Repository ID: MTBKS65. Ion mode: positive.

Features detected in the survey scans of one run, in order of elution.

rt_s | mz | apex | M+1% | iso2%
1518 | 551.351 | 2.1e4 | - | -
1518 | 266.228 | 1.1e4 | - | -
1518 | 540.926 | 6.6e3 | - | -
1520 | 382.029 | 2.0e4 | - | -
1522 | 304.646 | 7.2e3 | - | -
1522 | 189.019 | 6.8e3 | - | -
1526 | 309.997 | 1.1e4 | - | -
1526 | 611.263 | 6.5e3 | - | -
1528 | 612.208 | 2.0e4 | - | -
1528 | 469.361 | 5.5e3 | - | -
1529 | 188.016 | 2.1e4 | - | -
1529 | 198.185 | 1.3e4 | - | -
1529 | 611.213 | 8.0e3 | - | -
1532 | 1495.724 | 1.7e4 | - | -
1534 | 195.087 | 1.5e4 | - | -
1534 | 707.186 | 1.4e4 | - | -
1534 | 117.590 | 1.2e4 | - | -
1536 | 948.312 | 3.4e4 | - | -
1536 | 142.097 | 7.7e3 | - | -
1538 | 381.035 | 2.7e4 | - | -
1538 | 1147.755 | 2.0e4 | - | -
1538 | 493.116 | 1.3e4 | - | -
1538 | 304.646 | 9.9e3 | - | -
1538 | 405.200 | 7.3e3 | - | -
1540 | 834.908 | 1.1e4 | - | -
1540 | 379.043 | 9.6e3 | - | -
1540 | 143.118 | 7.7e3 | - | -
1542 | 189.019 | 9.1e3 | - | -
1542 | 469.347 | 8.3e3 | - | -
1544 | 199.029 | 1.2e4 | - | -
1547 | 308.000 | 1.5e4 | - | -
1547 | 811.439 | 7.2e3 | - | -
1549 | 834.406 | 1.0e4 | - | -
1549 | 540.928 | 7.8e3 | - | -
1549 | 378.018 | 7.0e3 | - | -
1551 | 540.604 | 9.1e3 | - | -
1554 | 727.362 | 1.5e4 | - | -
1554 | 1123.599 | 1.3e4 | - | -
1554 | 267.236 | 1.2e4 | - | -
1556 | 189.015 | 1.2e4 | - | -
